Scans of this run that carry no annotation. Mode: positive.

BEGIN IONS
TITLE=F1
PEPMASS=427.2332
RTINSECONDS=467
105.0656 16
107.9636 17
109.1016 20
139.0706 6
153.0923 12
167.1063 86
168.1105 24
171.0069 11
189.0154 40
210.0540 14
225.0844 19
226.9544 14
238.9484 18
245.0472 13
246.8825 10
255.1432 17
259.0874 13
276.1316 12
294.2442 7
301.1394 23
302.1395 14
315.1190 100
316.1278 30
317.9121 9
338.1450 18
353.2110 11
362.3014 11
366.2060 15
367.1946 16
383.2131 12
385.1635 11
424.2266 15
425.2846 11
END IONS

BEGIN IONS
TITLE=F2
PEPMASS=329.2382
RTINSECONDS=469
93.0722 18
105.0713 36
107.0859 31
109.1034 35
117.0682 16
119.0833 73
120.0934 18
121.1009 36
131.0853 100
133.1006 24
134.1214 15
135.0798 22
135.1173 26
136.1201 18
145.1041 44
147.1142 16
157.1118 18
159.1157 24
162.1363 16
163.1083 22
169.1032 17
173.1306 44
175.1444 24
177.0957 16
182.1082 16
185.0994 20
188.1561 16
192.1518 19
199.1582 25
201.1619 41
214.1615 16
217.1211 27
235.1739 16
238.8905 19
269.2281 24
284.1797 18
END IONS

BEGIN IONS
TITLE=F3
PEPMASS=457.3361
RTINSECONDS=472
103.0275 89
121.0602 71
141.0894 73
157.0427 86
159.1195 64
175.0437 79
186.1250 87
190.1651 34
215.0592 84
219.1292 53
221.1874 97
243.0981 94
255.0894 59
299.0845 100
330.2471 73
330.8875 33
349.2058 37
361.1966 59
383.8293 43
408.7577 49
430.8977 26
441.3124 84
455.1828 43
455.2210 31
END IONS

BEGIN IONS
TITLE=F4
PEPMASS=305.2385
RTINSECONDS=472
91.0548 52
93.0715 26
95.0852 43
105.0694 48
107.0842 100
108.0899 13
109.1032 19
117.0696 49
118.0726 15
119.0864 66
120.0890 14
121.0186 12
121.1019 73
122.1032 21
131.0853 25
133.1017 33
135.0783 22
135.1184 42
147.0828 13
147.1167 44
149.0941 13
149.1326 23
157.1051 19
159.1222 14
161.1359 18
164.1549 15
171.1151 27
173.0980 13
173.1347 25
175.1472 37
179.1087 22
185.1597 14
189.1295 15
191.1791 19
221.1564 31
245.2251 32
END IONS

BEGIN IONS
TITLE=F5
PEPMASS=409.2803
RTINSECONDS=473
95.0883 49
106.0762 50
119.0824 53
121.0973 100
127.1143 60
133.1023 61
135.1195 42
149.0226 89
154.0495 45
169.0377 47
179.0104 42
181.1174 58
185.0624 50
185.1355 44
203.1380 49
223.0949 42
241.0857 47
245.0136 64
251.1037 49
251.1320 50
277.1219 48
281.1748 94
282.1731 43
297.1709 45
297.2567 43
305.1382 54
315.2607 43
323.8878 48
331.1848 51
349.2113 84
350.2148 48
351.1801 45
351.2152 63
390.3529 45
407.1784 75
407.2775 64
END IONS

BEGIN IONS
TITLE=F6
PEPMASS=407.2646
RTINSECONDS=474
93.0731 15
95.0845 25
105.0677 14
111.0797 29
121.1047 18
124.9873 15
127.1147 50
128.1171 17
133.1048 33
157.1029 17
163.1187 17
165.1278 16
169.0505 17
173.1351 15
174.1447 14
175.1468 15
177.1621 20
193.0857 19
198.0591 15
199.1529 16
201.1632 19
203.1411 15
217.1544 15
217.2014 17
232.1746 17
233.2007 15
240.1074 20
281.1735 100
282.1812 23
283.1746 28
295.1518 62
296.1566 17
315.2645 25
316.2724 15
327.2385 16
343.1931 30
END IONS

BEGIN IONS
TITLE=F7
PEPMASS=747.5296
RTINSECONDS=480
184.0727 9
242.9276 12
251.1633 11
254.0702 11
262.9138 12
269.9465 7
290.2200 13
342.9824 9
382.2403 8
384.1414 8
385.2737 100
385.3212 12
385.8869 8
385.9495 11
386.2780 43
387.2799 8
390.8482 9
398.2244 8
405.2467 9
407.2664 11
410.1914 7
427.2495 8
430.9226 11
436.2185 8
436.3307 11
472.8615 9
480.8884 7
496.8653 10
540.8547 8
550.9167 8
560.4683 8
581.7648 8
592.2616 8
683.7980 8
687.8215 11
728.5548 12
END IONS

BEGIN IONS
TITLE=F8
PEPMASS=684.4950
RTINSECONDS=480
107.0867 43
107.9679 54
157.1051 55
179.1700 62
266.0824 43
276.9594 56
277.1118 48
297.2163 52
317.1466 34
323.1323 49
325.1603 52
325.2364 36
354.2746 39
356.2739 31
369.2083 53
385.2673 40
386.2728 36
407.2824 38
408.2912 36
429.2469 60
433.3138 48
443.2755 39
455.2169 49
460.8689 59
486.8288 100
518.7991 48
528.4763 34
555.2648 43
610.8041 27
614.4146 33
631.2513 29
638.3514 37
678.7127 37
681.3387 45
681.4789 38
682.4404 36
END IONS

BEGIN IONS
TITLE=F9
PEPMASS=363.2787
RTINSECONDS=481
91.0545 6
99.0805 7
105.0679 13
109.0635 6
109.1014 8
110.0677 7
112.0359 6
113.1001 7
123.0806 34
134.9615 8
139.1200 6
139.1482 7
147.1189 6
148.1127 7
149.0953 6
160.9246 7
163.1158 6
165.1246 7
167.1395 7
179.1438 100
180.1466 20
191.0827 7
191.1405 7
193.1603 9
196.9371 6
207.1397 6
207.1740 6
214.1758 7
215.8655 7
233.1941 7
237.2934 6
279.1295 8
308.2222 6
322.2527 7
325.2140 7
331.2586 8
END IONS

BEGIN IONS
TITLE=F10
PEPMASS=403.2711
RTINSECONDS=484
107.9679 9
108.0879 7
118.9672 9
122.0695 8
131.0916 11
135.0032 10
149.1342 8
153.0531 6
171.1345 7
179.1405 8
206.1613 8
224.9116 9
227.0926 5
229.1968 8
241.1905 9
259.1230 10
261.2159 9
269.1361 7
273.1393 18
273.1581 17
274.1596 8
275.1935 5
288.1251 8
296.3238 6
307.2287 11
308.2397 9
343.2182 5
360.2969 7
363.2925 41
364.2972 9
365.3006 6
385.2725 100
385.3182 8
386.2748 55
387.0958 6
388.3302 8
END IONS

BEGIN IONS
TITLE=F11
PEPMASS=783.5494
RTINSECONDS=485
158.9668 6
184.0699 6
225.0786 5
243.9240 6
244.7453 5
273.1766 4
295.8647 5
303.8910 5
381.2990 5
385.2612 20
399.1419 7
401.2719 5
402.3770 5
403.2823 100
404.2854 33
405.3485 5
407.2766 10
410.8967 4
419.3142 5
437.3661 4
441.8851 6
447.8877 5
450.9295 4
509.8667 6
534.8680 5
565.8138 5
603.8099 5
609.9037 5
633.2624 5
643.4343 6
653.4583 4
673.4133 5
682.7882 5
END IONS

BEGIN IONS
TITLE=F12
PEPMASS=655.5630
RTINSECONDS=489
171.0330 13
209.0775 12
225.1861 8
248.1758 10
255.1529 14
275.1273 11
275.1603 13
281.1847 8
295.1292 12
309.1767 14
325.2677 9
338.2697 11
339.2881 100
340.1316 9
341.3004 13
341.3660 7
348.2988 12
371.1931 8
380.3436 12
384.2666 10
387.2013 13
416.8686 10
426.3118 8
451.8852 7
454.8514 14
473.7834 8
477.2899 7
493.3179 13
515.8474 9
518.8621 15
519.2475 9
546.7668 7
593.3950 7
596.3899 9
653.3515 9
653.3973 10
END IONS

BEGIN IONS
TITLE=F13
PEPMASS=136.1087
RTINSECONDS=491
54.9856 14
91.0660 23
91.1116 7
104.0587 19
106.0661 37
108.0838 17
120.0818 34
121.0887 100
122.0944 20
134.0960 60
136.1096 56
END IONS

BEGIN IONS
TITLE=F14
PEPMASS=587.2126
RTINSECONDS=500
123.0448 38
158.9662 100
184.0729 46
200.9486 61
220.1500 44
243.9370 30
244.9762 54
289.1567 30
301.2192 40
306.2518 31
321.1324 44
335.2355 39
382.3069 31
403.8562 32
406.1952 33
411.2284 36
420.2610 69
451.5096 47
466.8056 32
483.2118 32
484.2095 37
496.1938 38
510.8388 36
511.2160 35
512.2026 31
513.1940 40
527.2115 59
528.2130 50
529.2275 34
543.2450 75
545.2426 43
560.2452 37
568.7728 32
571.4433 32
580.6907 34
585.4377 42
END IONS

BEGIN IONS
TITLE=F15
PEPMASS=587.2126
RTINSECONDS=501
107.9680 71
149.1976 53
184.0783 86
200.9485 71
211.0566 70
214.9515 70
226.9487 79
247.9631 48
257.1600 71
287.1162 53
293.6819 100
312.9856 73
327.8720 52
348.1508 55
354.1887 97
393.2443 95
428.8351 50
439.2125 74
457.0789 70
460.8094 64
482.1989 64
483.2046 59
484.2288 70
511.2120 65
512.2160 56
515.2202 68
518.4007 65
527.2095 64
528.2045 79
531.3675 73
543.2336 97
544.0441 44
544.2345 67
569.2473 70
585.3806 86
585.4335 53
END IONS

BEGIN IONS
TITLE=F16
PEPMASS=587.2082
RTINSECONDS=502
127.0087 76
145.1007 79
175.9586 100
184.0700 86
185.0460 56
226.9547 86
228.9378 66
234.1129 87
242.9461 74
244.9137 94
245.9769 82
293.1021 84
297.9293 69
301.2154 52
306.2410 34
309.0614 84
314.8471 64
328.1240 74
331.2642 56
333.1323 48
365.2664 52
367.8498 97
392.2343 56
416.3409 60
476.8817 42
483.2129 97
493.1901 56
511.2178 53
516.2682 63
541.2435 48
543.2356 71
544.2360 87
560.2280 68
565.8143 55
584.8890 73
585.2789 48
END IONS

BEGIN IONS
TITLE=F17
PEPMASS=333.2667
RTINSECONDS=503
91.0537 14
93.0726 16
94.0740 13
95.0844 16
104.9637 13
105.0689 18
106.0656 19
107.0866 47
119.0878 16
120.0877 13
121.1008 100
122.1051 16
123.0809 17
131.0894 14
135.1185 25
145.1114 20
157.0303 14
157.1001 18
159.1173 18
161.1267 16
163.1510 16
165.0877 13
171.1164 13
175.1095 14
175.1504 20
177.1724 16
189.1696 14
191.0691 17
191.1801 30
205.1966 17
231.1806 14
235.1524 17
235.2073 16
241.2771 14
287.2340 13
317.1927 14
END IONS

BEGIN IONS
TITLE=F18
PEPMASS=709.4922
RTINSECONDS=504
165.9238 9
179.0636 14
226.9521 17
227.9474 11
288.9196 8
319.2234 16
321.1250 10
328.1927 11
336.9281 10
350.3189 9
353.2715 13
376.3106 11
377.2437 100
378.2487 49
379.2460 18
425.2159 10
434.2050 7
441.8857 15
445.2262 15
445.2640 8
447.9136 11
472.8531 7
475.2709 16
508.8747 14
510.8520 13
520.2100 7
527.1049 10
528.4811 8
550.1278 11
575.2312 12
599.7683 7
641.4678 7
653.2658 8
661.0920 10
667.4779 13
706.5494 7
END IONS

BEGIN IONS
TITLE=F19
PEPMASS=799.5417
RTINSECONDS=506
135.1143 5
158.9668 4
184.0754 100
185.0774 13
226.9493 8
331.2354 5
780.5499 5
781.5472 6
END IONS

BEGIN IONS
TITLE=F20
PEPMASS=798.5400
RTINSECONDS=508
105.1085 5
117.0646 5
129.0533 5
143.0844 5
161.1291 6
184.0736 100
185.0770 15
226.9533 6
235.1309 9
239.1794 7
243.9334 7
305.1725 5
308.1383 5
321.9597 7
331.2199 11
336.2340 7
341.2042 7
359.2474 5
365.2015 6
372.8705 6
387.9026 6
437.1747 5
438.2031 7
459.3147 6
483.3307 8
505.3024 6
507.8332 5
560.2935 8
570.8097 5
591.4191 5
619.4066 6
636.7429 5
754.3535 5
766.7792 7
780.5356 10
781.5787 5
END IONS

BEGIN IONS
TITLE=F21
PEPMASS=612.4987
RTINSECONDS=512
115.0747 25
135.1232 24
137.1294 30
144.0977 38
177.1667 49
183.1420 26
195.1767 28
197.1267 27
199.0370 29
200.9463 33
200.9677 30
218.9168 24
226.9633 26
235.1336 28
239.2318 28
241.1900 22
253.1095 30
256.9614 24
278.2487 29
297.2043 100
304.8975 29
334.3059 28
342.2817 30
371.2348 20
374.1970 30
377.1401 25
405.9172 21
409.1755 23
423.7633 24
442.3114 24
479.1956 22
485.4018 20
529.4272 24
576.4046 29
610.3258 23
610.5438 27
END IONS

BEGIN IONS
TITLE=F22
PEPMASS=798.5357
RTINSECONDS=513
125.0024 10
184.0726 100
185.0789 17
200.9818 13
226.9483 30
281.1410 10
291.1491 8
325.2099 11
328.2568 8
361.1657 8
372.9507 11
387.8708 14
392.3124 13
393.2945 9
409.3245 9
413.1827 8
437.1908 8
443.2369 9
443.2997 8
445.2293 8
456.8309 9
459.9114 8
481.5423 10
482.3367 8
516.9276 9
553.7968 8
588.7977 7
620.4216 10
621.7855 9
634.8201 10
699.8770 8
730.9941 8
778.5278 10
795.5410 11
796.5576 13
796.6006 12
END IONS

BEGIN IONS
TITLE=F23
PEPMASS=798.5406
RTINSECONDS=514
158.9689 12
184.0740 100
185.0726 21
200.9599 12
226.9490 6
230.9268 7
300.9153 8
319.1384 7
320.8686 6
331.1523 6
351.1802 8
354.1701 8
379.2584 6
380.9423 7
382.3030 8
398.9162 6
422.8844 9
430.9190 10
433.2687 9
454.9033 7
465.2332 6
465.3620 6
482.3652 8
556.8798 10
602.5355 9
602.8628 8
619.4573 7
619.8338 7
641.8212 9
644.9763 9
688.3391 7
736.5329 10
739.5389 7
764.8311 9
783.7755 6
795.5363 7
END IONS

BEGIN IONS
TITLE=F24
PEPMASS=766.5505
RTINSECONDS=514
135.0034 15
143.0108 10
158.9667 14
184.0748 100
185.1221 12
200.9514 9
220.9303 12
226.9534 29
255.9360 10
264.1644 11
288.9218 10
290.9157 8
294.9385 15
356.9095 10
360.8795 13
362.9300 11
381.2726 14
405.2332 10
408.2675 11
408.3922 8
424.8962 7
428.8929 8
430.9024 8
430.9314 10
438.1831 11
450.8882 10
466.8831 13
495.1905 9
498.9086 11
537.2836 14
567.8856 10
575.4322 11
626.8995 8
634.9024 16
689.3524 9
766.5607 45
END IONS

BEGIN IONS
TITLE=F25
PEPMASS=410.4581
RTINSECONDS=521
139.0850 89
140.9596 61
161.1294 80
184.0742 67
186.2245 100
195.1040 82
199.0292 84
203.0331 61
230.0566 75
235.1252 64
242.2831 66
243.2847 72
248.9827 70
270.0056 89
307.1545 90
343.2113 56
350.3415 61
391.2028 87
406.9576 31
408.2715 77
END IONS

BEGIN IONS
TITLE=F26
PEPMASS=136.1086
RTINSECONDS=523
94.0623 7
95.0667 8
105.0533 13
106.0666 9
108.0774 8
115.0513 7
118.0722 6
119.0712 10
120.0807 43
121.0884 100
121.1148 8
122.0894 8
134.1012 12
END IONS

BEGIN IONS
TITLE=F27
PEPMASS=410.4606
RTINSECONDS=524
131.0823 67
157.1074 86
158.1918 74
169.0864 100
181.0875 56
185.1622 83
186.2225 86
193.1071 97
209.1119 33
233.1543 100
238.1062 61
270.3094 74
324.8154 67
351.0263 53
351.1830 64
363.2035 26
403.1595 53
406.4990 24
408.0855 38
END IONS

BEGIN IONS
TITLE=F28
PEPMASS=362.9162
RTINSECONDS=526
90.9749 44
93.0653 31
100.9374 46
123.0788 53
132.9921 47
139.0708 47
149.0209 55
149.1027 47
158.9645 93
185.0461 41
223.0502 43
226.9531 100
242.0475 29
249.1866 36
277.1880 25
289.0956 47
300.8875 36
358.1170 36
361.1514 31
361.2418 59
361.3594 24
END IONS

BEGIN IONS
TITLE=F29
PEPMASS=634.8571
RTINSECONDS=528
124.0498 15
154.0567 15
158.9668 18
192.9220 11
205.0768 11
221.0807 17
226.9536 100
227.9478 12
242.9274 14
244.9602 13
250.1989 10
273.1404 9
277.1082 12
277.1877 13
278.1162 11
294.9362 9
295.8647 15
305.2455 14
317.1499 13
319.2231 12
335.2130 11
352.1386 9
362.9231 11
393.3936 9
404.8438 11
413.3451 9
431.8440 11
447.2983 15
501.7922 9
524.7583 12
570.7906 12
572.3512 13
598.4232 11
612.7676 10
632.3663 9
632.4464 11
END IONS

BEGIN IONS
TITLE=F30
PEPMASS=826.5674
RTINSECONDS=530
184.0744 100
185.0799 35
200.9427 10
226.9541 17
265.9720 12
270.9741 11
276.9494 15
294.9311 10
336.9644 7
352.8973 11
356.8337 14
386.2310 9
416.8770 10
486.8419 11
488.7935 13
488.8728 13
490.8901 8
492.8233 14
558.8721 9
565.2463 8
593.2742 8
593.8123 7
598.8666 14
600.7919 10
624.3798 8
649.8365 7
655.8724 14
677.7537 8
682.8043 8
765.4961 11
787.5565 9
808.5975 13
809.5735 7
822.5526 10
823.5803 7
824.6000 14
END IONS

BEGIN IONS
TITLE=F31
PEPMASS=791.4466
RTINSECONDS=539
117.0945 47
133.0858 42
158.9585 38
184.0733 89
206.0551 35
222.9128 39
226.9494 64
259.9527 40
296.1450 35
311.9276 39
329.2453 35
362.9289 61
376.1628 37
434.1830 39
463.1519 35
472.9036 40
483.8462 35
515.2624 43
517.2938 53
517.9187 43
583.5031 37
605.4996 39
606.8152 44
608.8710 44
616.4421 35
658.4063 35
678.4880 38
691.3106 39
729.4772 83
730.4841 100
731.4902 44
732.4957 39
788.5532 58
788.6440 43
789.0409 40
789.5569 73
END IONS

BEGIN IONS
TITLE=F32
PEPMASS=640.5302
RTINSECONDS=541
125.0956 52
137.0615 33
180.1349 38
194.0979 45
199.0955 47
200.9475 34
213.1888 36
216.9361 43
226.9493 76
243.1282 30
249.1604 63
250.1509 40
255.9314 26
262.2677 52
267.2675 37
280.8901 28
283.2632 47
297.2106 96
298.2181 48
303.8934 27
333.9377 34
337.1603 29
369.8816 44
417.3061 33
420.8995 25
437.1856 39
443.3490 29
561.4274 24
565.3575 27
585.4979 27
634.6884 22
637.0570 25
637.4589 43
638.1459 42
638.5327 100
638.6101 25
END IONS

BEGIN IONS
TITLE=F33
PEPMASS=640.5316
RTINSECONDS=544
97.1075 15
121.1084 15
123.1141 15
135.1189 16
149.0249 13
151.1461 17
158.9640 13
165.1684 16
170.0949 13
174.9358 16
177.1582 13
195.1743 47
226.9548 15
245.2315 13
249.1552 14
265.9657 13
266.2546 12
267.2718 30
268.0045 14
282.1369 19
285.2744 32
296.3479 15
297.0644 18
297.2076 100
310.9362 21
312.8763 14
312.9890 17
378.9111 14
422.2908 18
439.1602 15
439.5126 19
466.8525 14
500.5453 14
518.4954 22
601.1776 18
637.1432 15
END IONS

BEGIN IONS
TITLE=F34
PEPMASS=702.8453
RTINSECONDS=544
158.9642 13
205.0599 12
220.1056 16
226.9502 100
287.1498 8
294.1355 15
294.8800 12
294.9425 21
295.9541 6
301.2224 10
309.1035 5
322.8820 12
325.1819 10
329.2390 14
347.2880 11
362.8477 10
362.9239 33
363.3597 5
369.1564 10
385.2227 9
419.2087 5
430.9174 11
444.3112 6
454.8095 8
456.8362 9
461.1638 9
470.8558 6
546.3580 10
565.4027 10
573.8716 11
603.4488 7
614.8292 8
624.8875 6
643.4553 7
644.1622 7
666.4191 7
END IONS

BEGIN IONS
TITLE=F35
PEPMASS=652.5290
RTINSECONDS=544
97.0663 74
157.0528 73
158.9632 59
174.9095 41
200.9591 57
207.1685 51
209.0720 55
216.9313 59
226.9527 100
242.9183 62
242.9418 52
243.9320 76
244.9542 50
253.1385 40
285.2778 55
309.2025 45
310.1983 73
310.9257 49
311.2591 50
319.2234 50
329.8387 48
330.9095 39
336.9244 61
362.9329 46
369.2826 62
371.3162 53
411.1756 48
447.7535 52
452.2115 51
478.8918 40
523.2737 53
564.3290 47
590.4615 50
595.4335 58
605.3814 39
650.5255 40
END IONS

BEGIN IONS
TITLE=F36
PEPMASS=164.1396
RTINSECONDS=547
91.0544 14
94.0797 13
107.0701 14
118.0626 23
119.1060 7
120.0805 13
120.1399 8
121.0860 11
131.0755 10
134.0987 65
135.1039 100
136.1093 35
142.9272 5
144.0834 8
148.1115 20
149.1172 52
150.1224 12
151.1898 9
162.1334 10
164.1422 33
END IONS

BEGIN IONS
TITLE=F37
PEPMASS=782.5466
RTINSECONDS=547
125.0091 8
174.9460 8
184.0731 100
184.1028 7
185.0755 8
200.9509 7
204.0633 7
226.9559 6
242.8403 7
243.9456 7
270.9901 6
294.9444 7
301.8992 7
308.8826 7
325.0701 7
360.2474 7
362.9305 6
381.2793 8
404.9116 6
425.1289 7
430.9137 6
447.9055 7
479.9585 6
482.3464 7
494.2551 6
503.1926 6
510.4552 7
563.2175 6
582.7819 6
602.9833 6
706.0562 7
737.4007 7
752.5555 6
764.5562 17
765.5609 14
770.8067 7
END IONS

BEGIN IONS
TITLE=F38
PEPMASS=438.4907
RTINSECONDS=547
135.1209 68
163.1512 56
186.2361 48
197.1100 41
205.0766 58
214.2571 100
231.0441 60
233.0814 41
237.1093 44
243.2809 43
278.1426 44
281.1211 60
307.8551 63
315.0726 45
317.1709 36
325.1490 57
340.3259 43
371.1736 48
391.2293 34
418.2794 31
419.2446 53
436.3675 33
END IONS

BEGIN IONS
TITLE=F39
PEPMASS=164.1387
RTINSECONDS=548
107.0864 11
118.0785 12
119.0689 13
120.0815 26
121.0817 12
134.0958 64
135.1038 100
135.9664 5
136.1093 24
146.1016 9
147.1041 14
148.1142 30
149.1234 15
END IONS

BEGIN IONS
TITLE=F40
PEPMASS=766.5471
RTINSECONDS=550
184.0739 100
184.1119 14
185.0808 9
200.9500 16
201.9619 14
203.1771 9
226.9575 23
240.8964 8
331.1837 7
336.9344 7
354.8920 15
362.9264 10
372.9045 10
404.9193 7
409.3243 8
411.2390 11
422.8828 8
425.8962 14
430.2773 10
430.9298 15
432.2197 7
437.1989 10
438.5084 13
455.2540 9
490.8890 7
498.9030 13
563.9493 13
637.5255 11
639.4666 9
643.6908 9
652.8266 11
679.4734 9
691.7661 9
692.8552 10
693.8509 11
703.8310 14
END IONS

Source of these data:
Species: Acropora yongei
Instrument: maXis
Run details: method: C18 UPLC, positive ESI, maXis Q-TOF; extract: 70% methanol; material: coral tissue extract
Project: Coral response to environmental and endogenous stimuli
